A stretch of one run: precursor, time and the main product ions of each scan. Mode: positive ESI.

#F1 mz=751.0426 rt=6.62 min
|m/z|intensità|
|---|---|
|110.069|477|
|120.080|729|
|136.077|417|
|143.118|540|
|171.112|1000|
|175.118|403|
|392.149|490|
|419.240|384|
|548.290|479|
|647.355|496|

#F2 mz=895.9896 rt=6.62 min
|m/z|intensità|
|---|---|
|120.083|497|
|136.075|427|
|215.141|500|
|243.135|414|
|249.118|422|
|327.129|570|
|345.141|454|
|432.268|452|
|599.961|425|
|896.002|1000|

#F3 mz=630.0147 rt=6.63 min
|m/z|intensità|
|---|---|
|136.077|252|
|173.123|238|
|216.093|247|
|304.133|221|
|538.247|1000|
|539.249|294|
|556.264|279|
|566.300|368|
|594.297|508|
|595.285|449|

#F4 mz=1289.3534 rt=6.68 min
|m/z|intensità|
|---|---|
|110.071|200|
|120.079|518|
|183.148|200|
|187.111|238|
|211.141|256|
|276.131|227|
|406.232|805|
|811.453|1000|
|812.458|507|
|813.450|233|

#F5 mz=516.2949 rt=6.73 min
|m/z|intensità|
|---|---|
|126.024|290|
|135.111|272|
|185.128|261|
|211.144|321|
|227.144|356|
|227.177|238|
|337.248|633|
|338.259|346|
|462.269|1000|
|464.264|354|

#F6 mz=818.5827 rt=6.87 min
|m/z|intensità|
|---|---|
|120.082|194|
|129.103|84|
|136.075|158|
|259.156|72|
|300.153|69|
|355.262|1000|
|356.267|311|
|357.164|67|
|373.272|554|
|374.275|157|

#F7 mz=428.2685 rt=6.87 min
|m/z|intensità|
|---|---|
|147.117|166|
|177.027|130|
|185.093|201|
|201.162|165|
|227.179|284|
|261.180|126|
|313.212|130|
|355.261|1000|
|356.259|175|
|393.214|152|

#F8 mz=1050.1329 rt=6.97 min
|m/z|intensità|
|---|---|
|120.081|606|
|129.101|426|
|133.059|475|
|136.075|312|
|215.137|362|
|229.079|397|
|244.092|1000|
|246.107|298|
|357.137|576|
|357.173|410|

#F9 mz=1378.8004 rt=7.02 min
|m/z|intensità|
|---|---|
|129.103|510|
|133.057|266|
|229.076|266|
|244.092|520|
|246.107|386|
|357.135|1000|
|358.136|370|
|470.220|419|
|548.770|313|
|1378.786|476|

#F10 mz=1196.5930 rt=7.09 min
|m/z|intensità|
|---|---|
|120.083|482|
|227.102|399|
|235.109|427|
|244.091|1000|
|246.109|518|
|357.138|880|
|358.138|375|
|470.221|597|
|571.269|342|
|629.310|373|

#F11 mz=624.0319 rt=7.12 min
|m/z|intensità|
|---|---|
|331.953|34|
|393.972|51|
|415.972|27|
|455.988|31|
|475.994|29|
|477.988|49|
|540.003|142|
|558.016|47|
|622.029|1000|
|624.029|42|

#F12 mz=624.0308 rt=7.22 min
|m/z|intensità|
|---|---|
|393.968|53|
|413.977|37|
|415.974|32|
|455.985|37|
|475.989|31|
|477.989|55|
|540.005|176|
|558.018|57|
|622.029|1000|
|624.033|32|

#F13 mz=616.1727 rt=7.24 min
|m/z|intensità|
|---|---|
|120.080|73|
|299.139|124|
|421.057|82|
|460.880|74|
|463.241|76|
|469.081|81|
|557.164|289|
|558.157|172|
|614.177|102|
|616.177|1000|

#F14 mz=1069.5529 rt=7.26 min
|m/z|intensità|
|---|---|
|129.102|182|
|136.078|214|
|145.051|315|
|159.075|131|
|201.081|140|
|405.354|214|
|423.359|1000|
|424.367|165|
|425.362|163|
|567.402|190|

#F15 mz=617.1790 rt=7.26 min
|m/z|intensità|
|---|---|
|129.100|194|
|300.942|156|
|319.134|176|
|498.156|266|
|509.040|161|
|557.159|830|
|558.161|385|
|570.679|159|
|573.392|161|
|617.178|1000|

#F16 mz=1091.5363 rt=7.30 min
|m/z|intensità|
|---|---|
|129.101|159|
|136.076|181|
|138.054|172|
|145.049|161|
|215.100|152|
|244.093|256|
|246.109|148|
|463.138|170|
|507.128|315|
|1091.529|1000|

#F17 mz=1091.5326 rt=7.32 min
|m/z|intensità|
|---|---|
|120.081|379|
|159.091|240|
|201.128|237|
|245.123|254|
|329.144|254|
|507.126|318|
|686.355|227|
|705.312|235|
|1087.464|306|
|1091.533|1000|

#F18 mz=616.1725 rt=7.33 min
|m/z|intensità|
|---|---|
|110.072|162|
|193.998|146|
|461.281|134|
|463.168|134|
|498.166|136|
|514.939|148|
|557.158|1000|
|558.164|190|
|573.278|187|
|616.177|843|

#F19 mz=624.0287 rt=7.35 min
|m/z|intensità|
|---|---|
|331.951|20|
|351.962|23|
|393.973|42|
|455.990|38|
|475.995|38|
|477.990|57|
|540.006|145|
|558.015|45|
|622.029|1000|
|624.036|28|

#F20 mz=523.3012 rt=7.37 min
|m/z|intensità|
|---|---|
|62.999|138|
|148.002|339|
|161.128|142|
|354.123|142|
|386.981|157|
|397.269|197|
|428.947|155|
|453.043|140|
|504.260|176|
|523.300|1000|

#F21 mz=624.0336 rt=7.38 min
|m/z|intensità|
|---|---|
|393.969|31|
|413.972|21|
|415.970|29|
|455.982|26|
|477.989|52|
|540.005|112|
|558.015|50|
|622.028|1000|
|624.029|23|

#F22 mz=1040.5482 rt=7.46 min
|m/z|intensità|
|---|---|
|138.052|315|
|141.016|280|
|172.059|249|
|204.083|245|
|229.192|270|
|278.125|255|
|405.356|332|
|423.360|1000|
|424.363|394|
|567.398|251|

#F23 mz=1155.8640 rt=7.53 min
|m/z|intensità|
|---|---|
|211.142|407|
|258.089|348|
|332.199|404|
|495.288|642|
|495.796|392|
|600.251|354|
|666.357|375|
|779.434|445|
|989.576|1000|
|990.576|635|

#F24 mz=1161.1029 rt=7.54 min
|m/z|intensità|
|---|---|
|159.093|212|
|175.117|205|
|219.111|477|
|332.196|1000|
|400.187|243|
|495.291|646|
|666.361|354|
|732.369|212|
|844.449|220|
|989.574|519|

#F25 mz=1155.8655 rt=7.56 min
|m/z|intensità|
|---|---|
|120.081|330|
|219.112|520|
|332.196|650|
|495.290|471|
|600.243|299|
|666.361|761|
|719.318|286|
|868.942|269|
|989.575|1000|
|990.578|779|

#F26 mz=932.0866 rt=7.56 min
|m/z|intensità|
|---|---|
|120.080|1000|
|136.075|492|
|191.119|320|
|219.112|643|
|229.118|279|
|301.115|339|
|332.196|329|
|400.182|265|
|666.358|375|
|779.438|327|

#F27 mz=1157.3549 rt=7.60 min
|m/z|intensità|
|---|---|
|120.081|396|
|191.117|279|
|219.112|492|
|332.194|548|
|495.290|514|
|666.356|468|
|779.432|296|
|989.571|1000|
|990.581|461|
|991.569|434|

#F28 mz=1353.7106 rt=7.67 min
|m/z|intensità|
|---|---|
|183.147|305|
|211.143|677|
|332.198|465|
|429.270|1000|
|430.267|415|
|431.271|398|
|486.205|319|
|603.311|311|
|844.453|344|
|1175.570|451|

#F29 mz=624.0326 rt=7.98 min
|m/z|intensità|
|---|---|
|331.957|25|
|393.969|38|
|415.973|25|
|455.984|34|
|475.991|37|
|477.988|68|
|540.004|139|
|558.013|41|
|622.028|1000|
|624.030|35|

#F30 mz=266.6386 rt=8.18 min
|m/z|intensità|
|---|---|
|104.107|511|
|112.990|303|
|118.921|279|
|125.000|417|
|136.932|453|
|162.945|363|
|180.957|216|
|184.073|1000|
|192.956|183|
|210.966|214|

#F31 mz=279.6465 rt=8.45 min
|m/z|intensità|
|---|---|
|104.107|427|
|112.991|493|
|118.920|305|
|125.001|275|
|136.931|522|
|154.942|229|
|162.946|537|
|180.957|369|
|184.074|1000|
|210.968|238|

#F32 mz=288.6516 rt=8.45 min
|m/z|intensità|
|---|---|
|104.105|526|
|125.001|595|
|136.931|498|
|166.063|275|
|184.073|1000|
|199.936|286|
|237.993|624|
|256.003|504|
|256.023|390|
|259.005|415|

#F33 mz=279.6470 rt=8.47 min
|m/z|intensità|
|---|---|
|104.108|276|
|112.990|430|
|118.921|212|
|124.999|231|
|136.931|510|
|154.941|197|
|162.946|494|
|180.957|315|
|184.073|1000|
|192.957|202|

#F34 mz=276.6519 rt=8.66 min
|m/z|intensità|
|---|---|
|104.108|314|
|112.990|580|
|125.001|224|
|136.929|294|
|162.947|457|
|180.958|299|
|181.969|213|
|184.072|1000|
|198.968|198|
|240.037|260|

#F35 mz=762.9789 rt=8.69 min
|m/z|intensità|
|---|---|
|104.107|1000|
|184.074|167|
|459.247|222|
|478.329|149|
|485.775|91|
|496.339|102|
|515.312|421|
|515.814|192|
|518.321|230|
|762.980|194|

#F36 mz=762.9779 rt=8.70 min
|m/z|intensità|
|---|---|
|104.107|1000|
|184.072|146|
|459.246|286|
|478.328|201|
|485.774|167|
|496.337|156|
|515.312|419|
|515.814|247|
|518.320|243|
|762.977|284|

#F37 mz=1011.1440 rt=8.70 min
|m/z|intensità|
|---|---|
|104.107|375|
|459.247|347|
|460.250|80|
|496.338|56|
|515.312|52|
|518.321|1000|
|519.323|191|
|762.977|51|
|763.483|45|
|1011.143|87|

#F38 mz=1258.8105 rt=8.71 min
|m/z|intensità|
|---|---|
|104.107|1000|
|496.336|285|
|510.354|240|
|518.322|764|
|519.322|260|
|762.978|280|
|1010.642|623|
|1011.147|518|
|1011.649|429|
|1013.656|270|

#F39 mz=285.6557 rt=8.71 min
|m/z|intensità|
|---|---|
|104.107|330|
|112.991|313|
|118.920|258|
|136.931|425|
|154.942|211|
|162.946|420|
|180.957|329|
|184.073|1000|
|192.957|188|
|198.966|222|

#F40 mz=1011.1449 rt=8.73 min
|m/z|intensità|
|---|---|
|104.107|259|
|459.247|360|
|460.250|52|
|496.338|48|
|515.312|29|
|518.320|1000|
|519.324|200|
|762.979|33|
|763.482|30|
|1011.143|40|

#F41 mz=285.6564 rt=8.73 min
|m/z|intensità|
|---|---|
|104.106|380|
|112.990|417|
|118.922|334|
|124.999|355|
|136.930|542|
|162.946|498|
|180.956|313|
|184.073|1000|
|192.957|238|
|210.965|268|

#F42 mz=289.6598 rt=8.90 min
|m/z|intensità|
|---|---|
|104.107|417|
|112.991|388|
|118.919|364|
|124.999|305|
|136.931|275|
|162.948|474|
|180.958|250|
|184.073|1000|
|196.928|365|
|237.989|291|

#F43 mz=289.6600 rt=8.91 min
|m/z|intensità|
|---|---|
|104.107|653|
|112.991|558|
|125.000|312|
|131.001|280|
|136.932|359|
|162.947|343|
|180.958|476|
|184.072|1000|
|192.956|379|
|240.101|351|

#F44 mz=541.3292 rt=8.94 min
|m/z|intensità|
|---|---|
|104.107|249|
|146.982|135|
|184.073|56|
|339.289|154|
|340.290|39|
|475.210|56|
|485.263|1000|
|486.268|88|
|504.345|50|
|539.319|32|

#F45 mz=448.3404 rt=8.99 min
|m/z|intensità|
|---|---|
|91.055|177|
|120.082|149|
|131.089|204|
|133.105|281|
|135.115|211|
|144.102|261|
|145.101|105|
|184.074|101|
|443.683|111|
|448.339|1000|

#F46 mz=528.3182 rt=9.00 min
|m/z|intensità|
|---|---|
|104.106|1000|
|184.076|366|
|203.047|227|
|240.099|311|
|339.220|247|
|449.188|194|
|473.261|455|
|478.330|384|
|504.340|217|
|505.332|201|

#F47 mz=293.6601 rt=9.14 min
|m/z|intensità|
|---|---|
|104.107|407|
|112.993|284|
|118.922|416|
|136.931|560|
|138.969|340|
|151.112|260|
|162.944|617|
|180.956|314|
|184.072|1000|
|192.957|394|

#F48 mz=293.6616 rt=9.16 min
|m/z|intensità|
|---|---|
|104.107|479|
|112.991|864|
|118.920|542|
|124.999|473|
|136.931|691|
|154.939|464|
|162.946|552|
|180.953|587|
|184.073|1000|
|192.958|577|

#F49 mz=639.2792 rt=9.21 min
|m/z|intensità|
|---|---|
|285.004|210|
|343.222|204|
|391.036|177|
|459.220|180|
|468.214|214|
|477.228|461|
|478.233|306|
|479.234|177|
|495.246|422|
|639.274|1000|

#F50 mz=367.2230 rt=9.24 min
|m/z|intensità|
|---|---|
|146.093|875|
|149.107|522|
|174.130|544|
|210.973|559|
|214.991|537|
|242.227|566|
|317.000|588|
|332.971|779|
|349.208|838|
|367.225|1000|

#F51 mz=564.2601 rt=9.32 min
|m/z|intensità|
|---|---|
|136.931|387|
|184.076|187|
|192.957|207|
|459.216|780|
|460.217|230|
|468.222|235|
|477.225|1000|
|478.234|205|
|495.238|184|
|534.249|280|

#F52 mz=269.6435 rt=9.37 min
|m/z|intensità|
|---|---|
|97.104|126|
|98.988|112|
|118.921|185|
|136.931|1000|
|154.940|427|
|172.954|117|
|179.976|114|
|192.957|201|
|197.984|154|
|210.967|381|

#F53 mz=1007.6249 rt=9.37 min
|m/z|intensità|
|---|---|
|104.107|79|
|184.073|257|
|341.304|583|
|342.308|114|
|464.311|204|
|482.323|540|
|483.324|200|
|524.370|1000|
|525.371|335|
|526.374|79|

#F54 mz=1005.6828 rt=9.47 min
|m/z|intensità|
|---|---|
|104.106|100|
|184.073|222|
|341.303|73|
|482.319|53|
|506.360|36|
|507.358|24|
|524.368|1000|
|525.372|262|
|526.373|46|
|546.356|45|

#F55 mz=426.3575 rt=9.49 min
|m/z|intensità|
|---|---|
|118.920|67|
|144.100|144|
|184.072|96|
|214.006|67|
|247.243|126|
|269.170|78|
|353.198|152|
|367.277|163|
|368.279|96|
|426.358|1000|

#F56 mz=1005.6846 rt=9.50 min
|m/z|intensità|
|---|---|
|104.108|88|
|105.110|38|
|184.072|219|
|341.304|102|
|464.306|40|
|482.321|83|
|506.358|92|
|524.369|1000|
|525.373|275|
|546.350|63|

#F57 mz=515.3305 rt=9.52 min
|m/z|intensità|
|---|---|
|104.110|617|
|136.931|460|
|184.073|1000|
|445.238|365|
|459.249|410|
|463.253|950|
|477.222|399|
|481.258|581|
|495.240|355|
|506.355|435|

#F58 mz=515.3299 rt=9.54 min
|m/z|intensità|
|---|---|
|104.104|816|
|154.943|367|
|184.073|1000|
|192.952|306|
|341.302|373|
|459.249|376|
|461.247|265|
|463.251|522|
|481.258|338|
|506.354|379|

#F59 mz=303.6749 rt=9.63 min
|m/z|intensità|
|---|---|
|104.106|169|
|118.921|204|
|136.931|1000|
|139.033|167|
|154.940|346|
|162.949|225|
|172.952|186|
|184.072|350|
|192.957|324|
|210.966|256|

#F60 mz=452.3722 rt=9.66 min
|m/z|intensità|
|---|---|
|153.134|94|
|184.077|101|
|273.113|99|
|304.120|96|
|312.007|96|
|317.179|108|
|337.206|104|
|359.255|114|
|450.381|97|
|452.371|1000|

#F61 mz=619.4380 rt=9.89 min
|m/z|intensità|
|---|---|
|248.995|116|
|393.968|258|
|413.974|285|
|415.977|153|
|455.987|208|
|475.995|308|
|477.991|444|
|540.003|1000|
|558.012|432|
|619.436|608|

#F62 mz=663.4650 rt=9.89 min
|m/z|intensità|
|---|---|
|136.075|145|
|180.086|137|
|184.075|278|
|337.273|141|
|370.050|104|
|436.082|115|
|436.128|105|
|459.982|105|
|622.025|128|
|663.466|1000|

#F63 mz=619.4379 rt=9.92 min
|m/z|intensità|
|---|---|
|331.956|134|
|393.971|247|
|413.976|186|
|415.971|183|
|455.984|375|
|475.993|160|
|477.986|350|
|540.004|1000|
|558.018|298|
|619.436|795|

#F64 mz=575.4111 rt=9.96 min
|m/z|intensità|
|---|---|
|104.107|141|
|184.075|103|
|313.271|102|
|317.962|66|
|391.883|60|
|397.338|75|
|449.284|68|
|479.774|70|
|517.630|62|
|575.410|1000|

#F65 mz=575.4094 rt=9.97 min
|m/z|intensità|
|---|---|
|184.071|170|
|263.228|83|
|313.276|84|
|315.165|114|
|350.786|74|
|372.850|76|
|430.787|74|
|494.480|78|
|506.770|72|
|575.412|1000|

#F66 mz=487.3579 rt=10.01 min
|m/z|intensità|
|---|---|
|225.999|77|
|238.949|79|
|270.940|76|
|301.940|81|
|357.125|79|
|364.132|96|
|383.045|75|
|406.905|76|
|445.267|94|
|487.359|1000|

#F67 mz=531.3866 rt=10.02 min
|m/z|intensità|
|---|---|
|184.075|127|
|276.091|89|
|280.990|88|
|330.034|84|
|337.192|89|
|391.765|85|
|392.750|98|
|484.275|85|
|521.927|84|
|531.384|1000|

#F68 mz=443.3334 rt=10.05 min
|m/z|intensità|
|---|---|
|250.862|63|
|267.205|68|
|300.973|66|
|309.172|159|
|319.193|63|
|320.060|64|
|323.218|82|
|355.982|76|
|397.359|69|
|443.331|1000|

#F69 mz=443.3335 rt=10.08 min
|m/z|intensità|
|---|---|
|109.028|81|
|123.042|143|
|197.940|80|
|284.939|87|
|291.164|98|
|337.203|110|
|339.215|193|
|346.098|81|
|427.443|105|
|443.332|1000|

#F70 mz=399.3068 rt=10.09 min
|m/z|intensità|
|---|---|
|95.091|115|
|163.144|118|
|194.927|146|
|215.894|128|
|235.852|116|
|240.036|183|
|280.070|118|
|309.178|157|
|338.206|159|
|399.305|1000|

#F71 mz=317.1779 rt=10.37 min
|m/z|intensità|
|---|---|
|95.086|73|
|105.004|66|
|110.975|104|
|119.091|94|
|141.069|61|
|144.086|81|
|155.081|61|
|157.102|61|
|183.126|77|
|317.178|1000|

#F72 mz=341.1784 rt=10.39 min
|m/z|intensità|
|---|---|
|105.074|94|
|133.099|149|
|205.052|161|
|245.104|114|
|301.198|162|
|317.179|600|
|318.184|170|
|335.189|261|
|336.186|111|
|341.178|1000|

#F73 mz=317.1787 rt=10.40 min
|m/z|intensità|
|---|---|
|91.052|76|
|110.975|152|
|124.989|69|
|153.021|79|
|157.101|74|
|159.111|75|
|171.030|75|
|209.086|94|
|279.116|73|
|317.178|1000|

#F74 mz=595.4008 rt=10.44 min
|m/z|intensità|
|---|---|
|227.146|61|
|301.206|41|
|317.178|1000|
|318.180|272|
|319.168|40|
|319.176|40|
|335.189|423|
|336.189|198|
|341.182|61|
|478.337|42|

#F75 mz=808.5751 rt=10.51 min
|m/z|intensità|
|---|---|
|146.981|232|
|184.073|1000|
|434.061|100|
|551.507|103|
|603.537|124|
|625.516|217|
|703.961|101|
|727.323|110|
|749.506|236|
|808.576|232|

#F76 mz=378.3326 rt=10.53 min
|m/z|intensità|
|---|---|
|189.002|159|
|270.959|164|
|310.764|169|
|311.200|167|
|313.202|256|
|317.175|239|
|335.188|167|
|335.265|169|
|355.243|179|
|378.336|1000|

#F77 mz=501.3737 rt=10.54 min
|m/z|intensità|
|---|---|
|136.938|72|
|214.102|78|
|317.175|103|
|329.142|85|
|335.181|99|
|335.298|79|
|369.139|80|
|372.262|89|
|385.366|84|
|501.372|1000|

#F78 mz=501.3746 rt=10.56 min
|m/z|intensità|
|---|---|
|112.111|96|
|196.035|111|
|295.067|115|
|302.937|100|
|337.200|196|
|436.727|115|
|461.274|99|
|462.963|99|
|466.240|121|
|501.374|1000|

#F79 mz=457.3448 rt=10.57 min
|m/z|intensità|
|---|---|
|175.144|135|
|294.172|133|
|312.195|186|
|319.195|138|
|337.207|150|
|341.169|143|
|373.165|121|
|391.993|121|
|406.106|121|
|457.347|1000|

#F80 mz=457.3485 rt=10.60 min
|m/z|intensità|
|---|---|
|137.143|90|
|151.006|77|
|154.994|80|
|163.007|77|
|269.955|83|
|311.196|108|
|317.179|112|
|368.253|100|
|417.260|87|
|457.348|1000|

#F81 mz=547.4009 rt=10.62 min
|m/z|intensità|
|---|---|
|207.997|107|
|293.177|560|
|294.182|189|
|311.187|1000|
|312.188|194|
|329.202|329|
|341.297|117|
|443.254|110|
|545.371|155|
|545.402|165|

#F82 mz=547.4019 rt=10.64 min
|m/z|intensità|
|---|---|
|145.112|164|
|293.178|1000|
|294.179|248|
|311.188|899|
|329.196|384|
|340.185|166|
|340.225|205|
|351.223|154|
|461.268|175|
|545.402|181|

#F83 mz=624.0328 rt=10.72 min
|m/z|intensità|
|---|---|
|393.967|29|
|415.972|27|
|455.984|32|
|475.994|35|
|477.989|47|
|540.005|146|
|541.012|22|
|558.016|40|
|622.029|1000|
|624.035|26|

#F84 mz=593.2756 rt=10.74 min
|m/z|intensità|
|---|---|
|104.109|73|
|184.076|132|
|283.052|72|
|329.212|69|
|343.194|105|
|415.087|64|
|480.167|69|
|533.259|175|
|534.253|97|
|593.271|1000|

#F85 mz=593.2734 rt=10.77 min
|m/z|intensità|
|---|---|
|104.103|65|
|184.073|179|
|341.184|109|
|505.233|86|
|533.265|227|
|534.254|150|
|535.282|67|
|564.234|67|
|591.450|92|
|593.274|1000|

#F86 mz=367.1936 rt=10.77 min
|m/z|intensità|
|---|---|
|104.999|105|
|151.006|99|
|206.055|98|
|231.066|91|
|245.135|81|
|299.182|107|
|317.201|201|
|319.199|110|
|346.234|94|
|367.193|1000|

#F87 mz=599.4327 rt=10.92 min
|m/z|intensità|
|---|---|
|319.194|869|
|320.197|172|
|321.226|41|
|337.204|1000|
|338.207|249|
|339.210|35|
|355.215|102|
|356.218|35|
|543.340|31|

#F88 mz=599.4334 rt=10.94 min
|m/z|intensità|
|---|---|
|104.106|23|
|319.194|768|
|320.196|191|
|321.202|24|
|321.226|34|
|337.205|1000|
|338.208|170|
|339.208|34|
|355.215|83|
|543.343|39|

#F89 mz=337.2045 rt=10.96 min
|m/z|intensità|
|---|---|
|130.998|254|
|140.995|428|
|156.978|256|
|165.019|312|
|170.997|523|
|185.008|369|
|189.005|276|
|199.025|305|
|319.195|1000|
|337.204|518|

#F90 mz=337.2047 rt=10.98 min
|m/z|intensità|
|---|---|
|130.998|264|
|151.006|241|
|165.019|190|
|170.995|388|
|182.990|192|
|184.989|189|
|185.010|175|
|189.006|203|
|319.195|475|
|337.203|1000|

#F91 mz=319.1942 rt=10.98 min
|m/z|intensità|
|---|---|
|97.100|60|
|105.002|55|
|109.101|74|
|128.984|56|
|135.115|60|
|153.024|79|
|157.018|72|
|169.050|69|
|303.219|58|
|319.194|1000|

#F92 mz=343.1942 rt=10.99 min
|m/z|intensità|
|---|---|
|119.082|95|
|135.115|82|
|237.097|89|
|303.217|138|
|319.194|761|
|320.195|133|
|321.226|182|
|337.205|1000|
|338.207|266|
|343.193|201|

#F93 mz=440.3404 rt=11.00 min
|m/z|intensità|
|---|---|
|133.102|96|
|147.119|66|
|209.149|62|
|245.230|81|
|319.192|732|
|320.199|218|
|337.204|1000|
|338.210|239|
|339.210|59|
|356.207|97|

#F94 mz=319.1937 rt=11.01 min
|m/z|intensità|
|---|---|
|110.975|211|
|121.103|153|
|133.099|188|
|137.028|115|
|147.117|108|
|153.023|107|
|171.033|119|
|172.035|107|
|239.096|203|
|319.194|1000|

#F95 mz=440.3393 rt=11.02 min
|m/z|intensità|
|---|---|
|161.129|43|
|175.151|60|
|221.089|57|
|319.194|534|
|320.196|126|
|321.212|56|
|337.205|1000|
|338.209|239|
|343.189|47|
|355.214|51|

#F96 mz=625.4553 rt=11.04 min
|m/z|intensità|
|---|---|
|343.193|1000|
|344.196|240|
|349.215|82|
|361.203|263|
|362.207|107|
|477.986|70|
|540.010|170|
|605.454|109|
|622.029|781|
|623.035|255|

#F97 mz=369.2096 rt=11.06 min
|m/z|intensità|
|---|---|
|97.965|191|
|133.033|172|
|133.106|172|
|213.076|191|
|233.081|209|
|319.184|198|
|321.198|238|
|337.210|204|
|367.196|375|
|369.211|1000|

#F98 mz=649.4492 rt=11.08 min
|m/z|intensità|
|---|---|
|327.216|37|
|343.191|35|
|361.202|32|
|367.194|357|
|368.197|89|
|369.210|1000|
|370.213|222|
|371.215|46|
|373.210|32|
|387.218|51|

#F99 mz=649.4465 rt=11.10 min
|m/z|intensità|
|---|---|
|353.233|34|
|367.193|331|
|368.200|104|
|369.209|1000|
|370.212|281|
|371.214|55|
|372.241|33|
|385.204|32|
|387.220|83|
|388.225|30|

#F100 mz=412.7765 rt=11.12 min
|m/z|intensità|
|---|---|
|119.088|181|
|303.129|217|
|319.192|679|
|337.201|900|
|338.210|205|
|355.211|207|
|367.193|287|
|368.204|187|
|369.209|1000|
|370.211|277|

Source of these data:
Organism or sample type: Mus musculus
Mass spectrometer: maXis
Study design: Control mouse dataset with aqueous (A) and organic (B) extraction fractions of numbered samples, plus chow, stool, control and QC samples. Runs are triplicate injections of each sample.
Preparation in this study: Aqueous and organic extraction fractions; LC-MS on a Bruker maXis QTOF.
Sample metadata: extract: aqueous
Project: Mouse dataset
